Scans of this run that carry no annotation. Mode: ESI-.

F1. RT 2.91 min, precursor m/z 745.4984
745.5063: 100
727.2386: 5
714.5624: 5
714.5436: 10
713.5524: 75
713.4698: 15
713.4435: 25
688.5594: 10
687.5532: 28
686.5367: 10
686.5146: 20
685.5246: 98
661.5377: 5
661.5089: 5
659.5298: 5
659.5010: 5

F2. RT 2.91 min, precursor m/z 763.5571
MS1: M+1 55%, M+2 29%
746.5195: 5
746.4927: 10
745.5140: 37
726.3408: 5
714.5737: 10
714.5248: 5
713.5636: 100
689.5553: 37
688.5594: 10
688.5373: 16
687.5717: 10
687.5458: 46
687.5090: 16
686.5146: 10
685.5356: 21
685.4767: 5
683.3483: 5

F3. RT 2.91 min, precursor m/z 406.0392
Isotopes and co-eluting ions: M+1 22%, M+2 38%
370.0574: 38
369.9384: 19
352.0473: 19
340.1666: 19
271.0998: 100
271.0581: 19
238.0203: 19
235.0080: 19
191.1268: 19
157.0316: 57
146.0512: 19
142.0694: 19
135.0520: 19
134.0399: 57

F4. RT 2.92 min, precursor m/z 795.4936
745.5179: 7
688.5594: 12
688.5300: 7
687.5422: 100
685.5430: 9
94.9250: 5
92.9259: 63

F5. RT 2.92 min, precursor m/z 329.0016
311.0060: 50
310.9837: 75
292.9728: 25
266.9717: 25
257.9077: 25
253.1259: 25
228.0379: 25
198.9520: 25
162.9962: 50
154.9482: 100
153.1241: 25
142.9751: 25
125.9439: 25
125.0703: 25
94.9235: 25
92.9271: 25
89.9711: 50
87.9724: 50
61.9950: 25
61.9906: 75
59.0114: 25
42.9990: 25

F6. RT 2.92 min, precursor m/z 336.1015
258.9129: 100
210.0794: 100
166.1000: 100
163.0070: 100
134.0446: 100
42.9990: 100

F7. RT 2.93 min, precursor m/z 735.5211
686.5285: 11
685.5238: 100
673.5244: 21

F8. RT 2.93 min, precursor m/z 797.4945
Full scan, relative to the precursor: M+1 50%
747.5249: 5
686.5212: 10
685.5311: 100
673.5208: 9
94.9249: 27
92.9298: 6

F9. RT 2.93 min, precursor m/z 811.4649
811.4611: 9
797.6748: 26
797.6232: 17
797.5042: 9
797.4764: 17
797.4089: 17
797.3851: 9
761.4735: 9
761.4347: 9
747.4980: 9
747.4749: 9
745.5208: 9
737.5353: 9
735.5181: 17
687.5524: 35
686.5248: 17
686.4954: 9
685.5164: 100
673.5353: 26
673.4988: 17
661.5189: 9
110.8977: 9
108.9032: 88
94.9235: 17

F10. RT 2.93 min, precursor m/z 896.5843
896.5916: 100
861.6017: 3
860.6409: 6
860.5997: 15
860.5709: 6
811.4210: 6
797.6272: 3
761.4579: 3
687.5377: 3
686.5285: 3
686.4954: 3
685.5606: 3
685.5128: 6
685.5017: 3
685.4907: 3
108.8988: 3

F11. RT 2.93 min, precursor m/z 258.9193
258.9174: 30
240.9033: 46
214.9154: 30
198.9540: 15
196.8981: 15
185.0258: 15
124.1104: 15
74.0229: 100
59.0125: 15
42.9999: 30
41.9941: 15

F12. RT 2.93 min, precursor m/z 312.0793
276.0614: 33
258.9151: 33
257.9213: 33
250.0591: 33
181.1246: 33
150.0430: 100
148.0377: 33
133.0152: 67

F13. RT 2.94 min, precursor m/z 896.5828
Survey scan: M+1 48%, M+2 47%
896.5916: 46
860.6121: 6
660.5037: 13
659.5038: 100

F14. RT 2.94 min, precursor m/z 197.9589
162.8422: 42
162.8314: 10
162.8225: 21
162.0363: 31
160.8365: 10
119.0353: 100
72.9426: 10
42.0024: 31

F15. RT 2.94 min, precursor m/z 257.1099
214.0534: 100
162.0452: 20
162.0327: 20
137.0203: 60
119.0384: 40
74.0230: 20

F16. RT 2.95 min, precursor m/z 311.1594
257.9126: 50
235.1416: 50
227.1352: 50
214.0596: 100
195.1514: 50
166.1274: 50
134.0382: 50
134.0204: 50
94.9784: 50

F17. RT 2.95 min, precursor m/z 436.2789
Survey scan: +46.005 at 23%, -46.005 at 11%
436.2754: 100
374.2264: 20
363.1245: 20
292.0911: 20
264.0322: 20
262.0109: 20
240.2345: 20
239.2402: 40
224.0686: 20
204.0604: 20
196.0396: 100
152.9957: 40
150.0914: 20
140.9779: 20
140.0085: 40
134.0448: 40
113.0224: 20
98.0247: 20
85.0270: 20
78.9589: 40

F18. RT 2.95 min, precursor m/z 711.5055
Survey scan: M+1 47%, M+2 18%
661.5125: 11
660.5190: 10
659.5119: 100

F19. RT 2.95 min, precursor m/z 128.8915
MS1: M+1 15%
128.8862: 100

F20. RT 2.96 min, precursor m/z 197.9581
162.8350: 41
162.0381: 90
160.8330: 8
144.0273: 16
120.0170: 16
119.0399: 100
92.0260: 16
92.0179: 8
42.0051: 41

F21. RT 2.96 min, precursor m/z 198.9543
180.9452: 40
163.0359: 20
162.9193: 20
162.8314: 20
162.0399: 40
120.0400: 20
119.0338: 40
116.9261: 20
42.9990: 100

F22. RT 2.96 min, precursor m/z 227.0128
164.9974: 12
141.0096: 12
140.0036: 12
125.9993: 47
114.0000: 24
107.0272: 12
101.9999: 12
101.9899: 12
98.0038: 24
95.0208: 36
94.9250: 12
86.0250: 24
84.9985: 12
83.9936: 12
78.9652: 24
57.9745: 59
56.9816: 100
42.0015: 36

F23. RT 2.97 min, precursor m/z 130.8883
130.8911: 100

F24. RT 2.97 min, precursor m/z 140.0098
41.9996: 100

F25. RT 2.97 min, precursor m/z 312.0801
266.0726: 7
258.9312: 7
258.9153: 7
257.9237: 7
214.0512: 7
150.0414: 34
148.0481: 14
133.0233: 7
133.0136: 21
114.0284: 100
97.0034: 83
96.0150: 7
72.0083: 7
71.0232: 21
42.0015: 7
41.9969: 14

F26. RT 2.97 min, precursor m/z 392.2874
294.2370: 25
258.8972: 25
257.9643: 25
257.1029: 25
257.0826: 100
256.9610: 75
227.0673: 25
154.0646: 100
150.0397: 25
134.0430: 75
110.0810: 25
110.0707: 25
59.0136: 25

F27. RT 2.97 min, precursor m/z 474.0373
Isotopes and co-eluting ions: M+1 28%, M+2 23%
457.0855: 20
457.0375: 20
456.0137: 40
348.2950: 20
338.9754: 20
338.9598: 20
258.0907: 20
257.0804: 60
134.0463: 100
110.0707: 20

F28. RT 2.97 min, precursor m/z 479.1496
479.1556: 22
345.0952: 5
344.0936: 100
254.2159: 5
134.0463: 6

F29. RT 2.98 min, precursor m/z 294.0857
168.0271: 50
142.0978: 100
142.0844: 100
126.0670: 100
125.0389: 50
124.0510: 50
114.0660: 50
111.0236: 50
96.9577: 100

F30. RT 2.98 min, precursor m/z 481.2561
450.2946: 37
407.9641: 12
346.0930: 12
345.0926: 12
301.9760: 12
284.2649: 12
256.2317: 25
255.2341: 12
254.2204: 25
253.2222: 100
248.9761: 12
227.0228: 12
152.9956: 25
152.9851: 12

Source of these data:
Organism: Homo sapiens
Acquired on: ABI Sciex 6600 TripleTOF
Preparation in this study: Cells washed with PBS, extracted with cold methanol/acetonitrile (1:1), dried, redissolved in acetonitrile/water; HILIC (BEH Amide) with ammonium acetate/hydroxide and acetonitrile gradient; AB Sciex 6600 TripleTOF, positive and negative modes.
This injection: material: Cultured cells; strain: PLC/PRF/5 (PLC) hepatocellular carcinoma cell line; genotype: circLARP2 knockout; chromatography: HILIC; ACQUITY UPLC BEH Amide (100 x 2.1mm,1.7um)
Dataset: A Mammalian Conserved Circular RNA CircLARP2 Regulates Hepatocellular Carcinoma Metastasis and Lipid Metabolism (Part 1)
